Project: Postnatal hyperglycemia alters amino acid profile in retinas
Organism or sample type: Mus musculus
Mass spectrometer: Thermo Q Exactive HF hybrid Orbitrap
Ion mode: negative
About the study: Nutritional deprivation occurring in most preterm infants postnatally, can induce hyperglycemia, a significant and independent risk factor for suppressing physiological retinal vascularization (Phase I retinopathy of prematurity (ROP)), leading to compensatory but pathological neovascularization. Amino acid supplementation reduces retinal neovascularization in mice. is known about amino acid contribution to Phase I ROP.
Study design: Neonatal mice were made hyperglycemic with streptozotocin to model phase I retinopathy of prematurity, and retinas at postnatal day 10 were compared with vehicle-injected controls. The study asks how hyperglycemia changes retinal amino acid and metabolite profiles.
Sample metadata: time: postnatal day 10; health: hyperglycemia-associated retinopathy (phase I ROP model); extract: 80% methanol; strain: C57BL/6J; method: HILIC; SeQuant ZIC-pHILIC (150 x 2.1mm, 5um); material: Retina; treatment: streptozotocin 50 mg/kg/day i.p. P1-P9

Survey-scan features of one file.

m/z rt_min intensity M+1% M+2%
117.0544 4.58 8.3e5 5 6
146.0269 4.66 5.5e5 7 -
151.0501 4.73 2.4e5 6 -
146.0269 4.78 5.9e5 6 4
172.9568 4.91 2.4e5 - -
129.0544 4.95 2.0e5 6 -
87.0439 5.06 3.0e5 3 -
133.9904 5.18 6.1e5 3 3
131.0350 5.25 3.1e5 - -
227.0666 5.27 1.1e6 8 1
394.0920 5.42 6.1e5 13 4
204.0657 5.44 2.1e5 12 -
166.0167 5.51 5.2e6 4 4
111.0187 5.55 2.8e6 3 -
222.0763 5.69 3.0e5 11 -
131.0351 5.76 2.2e5 - -
103.0388 5.80 3.9e6 4 2
134.0459 5.82 3.5e6 5 -
266.0889 5.84 6.6e5 9 -
399.1087 5.84 2.8e5 13 4
87.0075 5.89 5.5e5 3 -
189.0329 5.91 4.0e5 - -
132.0112 5.96 1.6e6 4 4
218.1025 6.13 7.7e6 9 1
437.2136 6.13 3.4e5 18 3
240.0846 6.13 2.9e5 10 -
73.0282 6.15 5.6e5 2 -
124.0061 6.17 4.6e5 2 3
129.0181 6.19 2.7e5 - -
119.9934 6.28 3.0e5 3 7
131.0350 6.30 2.2e5 - -
133.0507 6.30 1.8e5 5 -
130.0497 6.39 6.6e5 5 -
82.9529 6.39 4.8e5 - -
167.0201 6.41 1.9e5 17 4
181.0495 6.46 6.3e6 0 1
182.0529 6.46 5.7e5 7 -
327.0231 6.46 5.3e5 8 29
168.0126 6.46 1.9e5 4 -
166.0167 6.48 5.0e6 - -
112.0503 6.48 5.6e5 4 -
410.0870 6.52 1.8e6 12 4
425.1197 6.58 1.1e6 17 3
196.0275 6.60 1.8e6 4 4
440.0975 6.62 4.5e5 15 4
265.0437 6.62 3.9e5 11 -
243.0616 6.65 8.9e6 10 1
178.0169 6.65 9.4e5 4 3
271.0389 6.65 5.3e5 10 4
111.0186 6.68 1.4e7 4 -
487.1314 6.68 1.5e6 17 3
279.0384 6.70 5.8e5 8 30
103.0388 6.75 3.2e6 4 -
306.0574 6.75 1.1e6 10 2
401.0821 6.77 1.9e5 17 -
408.1407 6.80 1.7e6 17 2
418.1681 6.80 2.0e5 11 -
164.0704 6.82 9.7e6 9 -
404.1305 6.82 3.2e5 21 -
89.0381 6.82 2.4e5 - -
245.0772 6.82 1.9e5 12 -
379.1002 6.84 2.2e6 13 2
174.0978 6.84 1.3e6 - -
341.0793 6.84 2.4e5 14 -
164.0342 6.87 2.6e5 9 -
135.0019 6.87 1.9e5 - -
89.0076 6.89 7.8e5 - -
135.0299 6.94 1.9e7 5 -
89.0077 6.94 1.3e6 - -
160.0603 6.94 1.2e6 6 -
136.0270 6.94 2.1e5 - -
89.0380 6.96 1.5e6 6 -
293.0512 6.98 1.3e6 10 -
89.0073 7.03 1.4e6 7 -
145.0507 7.03 6.9e5 - -
92.0241 7.03 5.9e5 - -
163.0613 7.03 5.3e5 - -
131.0350 7.03 4.8e5 - -
148.0504 7.03 3.7e5 - -
133.0507 7.03 3.4e5 - -
121.0507 7.03 3.2e5 - -
107.0431 7.03 3.1e5 - -
171.0665 7.03 3.1e5 - -
157.0507 7.03 3.1e5 - -
159.0664 7.03 3.0e5 - -
91.0287 7.03 3.0e5 - -
136.0503 7.03 3.0e5 - -
150.0660 7.03 2.9e5 - -
130.0398 7.03 2.8e5 - -
110.0347 7.03 2.7e5 - -
122.0347 7.03 2.4e5 - -
175.0614 7.03 2.0e5 - -
147.0664 7.03 1.9e5 - -
177.0770 7.03 1.9e5 - -
105.0445 7.03 1.9e5 - -
198.0774 7.03 1.8e5 - -
221.0115 7.07 3.1e5 - -
189.0565 7.07 2.9e5 - -
223.0386 7.07 2.1e5 - -
89.0229 7.09 2.0e8 4 1
